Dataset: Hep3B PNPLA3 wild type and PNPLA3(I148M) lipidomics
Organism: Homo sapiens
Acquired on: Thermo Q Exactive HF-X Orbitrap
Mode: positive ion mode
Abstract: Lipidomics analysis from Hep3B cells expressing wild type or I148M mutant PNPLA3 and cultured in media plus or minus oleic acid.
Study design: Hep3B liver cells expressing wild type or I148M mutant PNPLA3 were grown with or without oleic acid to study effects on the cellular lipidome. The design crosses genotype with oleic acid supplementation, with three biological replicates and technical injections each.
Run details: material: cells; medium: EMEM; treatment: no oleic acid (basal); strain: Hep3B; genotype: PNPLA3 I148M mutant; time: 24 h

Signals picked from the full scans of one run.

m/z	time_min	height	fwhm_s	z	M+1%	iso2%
1840.635	20.90	1.2e6	4	-	-	-
512.415	20.90	1.0e6	20	-	-	-
204.098	20.90	7.7e5	15	-	-	-
468.389	20.90	6.7e5	6	-	-	-
921.786	20.91	3.9e6	5	1	62	-
844.745	20.91	3.2e6	4	-	-	-
862.785	20.91	3.0e6	6	1	73	-
949.760	20.91	2.1e6	7	1	50	-
1057.897	20.91	1.4e6	12	-	-	-
1814.619	20.91	1.3e6	9	1	99	-
937.759	20.91	1.2e6	9	1	85	-
1011.878	20.91	1.1e6	4	-	-	-
920.612	20.91	7.2e5	4	-	-	-
933.788	20.92	6.8e6	6	1	61	22
959.802	20.92	5.2e6	5	1	84	28
908.776	20.92	5.1e6	10	-	-	-
1827.629	20.92	2.3e6	5	-	-	-
923.745	20.92	2.3e6	9	1	77	-
695.574	20.92	1.9e6	4	-	-	-
911.807	20.92	1.8e6	6	-	-	-
570.457	20.92	1.6e6	22	-	-	-
972.858	20.92	1.5e6	4	-	-	-
655.565	20.92	1.5e6	6	-	-	-
746.563	20.92	8.6e5	17	-	-	-
921.602	20.92	7.1e5	5	-	-	-
617.550	20.94	5.8e6	5	1	42	-
911.745	20.94	4.8e6	6	1	69	-
1775.602	20.94	3.7e6	6	1	117	77
1801.618	20.94	2.9e6	5	1	104	69
891.717	20.94	2.3e6	4	-	-	-
1750.589	20.94	2.0e6	13	1	71	-
1789.609	20.94	1.8e6	10	1	98	-
884.085	20.94	1.4e6	5	-	-	-
1854.648	20.94	1.2e6	8	-	-	-
222.951	20.94	7.7e5	4	-	-	-
1807.572	20.94	6.7e5	8	-	-	-
946.841	20.95	6.1e6	4	1	58	23
1763.599	20.95	4.8e6	4	1	111	81
1056.894	20.95	2.0e6	8	-	-	-
883.094	20.95	2.0e6	5	-	-	-
891.923	20.95	2.0e6	6	-	-	-
898.641	20.95	1.8e6	5	-	-	-
836.769	20.95	1.7e6	5	1	80	-
1390.220	20.95	1.6e6	4	-	-	-
899.655	20.95	1.4e6	4	-	-	-
658.509	20.95	1.2e6	25	-	-	-
1051.915	20.95	9.3e5	16	-	-	-
222.700	20.95	8.8e5	5	-	-	-
222.706	20.95	8.3e5	4	-	-	-
246.242	20.95	5.8e5	16	-	-	-
1742.539	20.97	1.4e6	4	1	135	-
590.521	20.97	8.4e5	4	-	-	-
1590.420	20.98	1.5e6	8	-	-	-
216.196	20.98	1.2e6	7	-	-	-
589.518	20.98	1.2e6	7	-	-	-
664.457	20.98	1.1e6	19	-	-	-
672.525	20.98	9.8e5	14	-	-	-
408.368	20.98	6.9e5	8	-	-	-
674.619	20.98	5.3e5	9	-	-	-
885.731	21.00	6.8e6	5	1	76	31
1563.401	21.00	5.4e6	5	1	97	52
857.412	21.00	3.1e6	5	-	-	-
872.286	21.00	3.0e6	5	-	-	-
1716.521	21.00	2.2e6	4	1	106	-
1415.236	21.00	2.1e6	4	1	103	-
873.302	21.00	2.0e6	5	-	-	-
858.403	21.00	2.0e6	5	-	-	-
214.467	21.00	1.8e6	9	-	-	-
216.202	21.00	1.1e6	5	-	-	-
1569.362	21.00	1.1e6	5	-	-	-
1027.912	21.00	9.0e5	14	-	-	-
644.494	21.00	8.5e5	16	-	-	-
216.447	21.00	7.6e5	5	-	-	-
563.503	21.01	4.8e6	5	1	33	-
1537.385	21.01	2.2e6	7	1	98	81
759.672	21.01	1.4e6	22	-	-	-
504.040	21.01	1.1e6	17	-	-	-
732.549	21.01	1.0e6	12	-	-	-
1659.537	21.03	4.9e6	4	1	120	62
859.715	21.03	4.1e6	5	1	57	22
1828.635	21.03	1.7e6	12	1	77	-
1690.509	21.03	1.3e6	4	-	-	-
680.480	21.03	9.4e5	18	-	-	-
553.510	21.03	9.2e5	5	-	-	-
209.693	21.03	7.9e5	5	-	-	-
537.487	21.04	3.1e6	5	1	32	-
957.790	21.04	2.1e6	4	1	42	-
282.279	21.04	1.2e6	23	-	-	-
1011.833	21.04	1.0e6	5	1	86	-
1052.918	21.04	9.6e5	6	-	-	-
394.352	21.04	7.7e5	18	-	-	-
723.601	21.06	4.4e6	22	-	-	-
702.650	21.06	2.2e6	205	-	-	-
1036.890	21.06	2.0e6	6	1	75	-
338.341	21.06	9.3e5	23	-	-	-
782.759	21.06	9.3e5	4	-	-	-
234.097	21.06	9.3e5	9	-	-	-
725.608	21.06	6.9e5	15	-	-	-
1032.893	21.07	4.7e6	7	1	78	34
1001.793	21.07	2.5e6	5	1	67	32
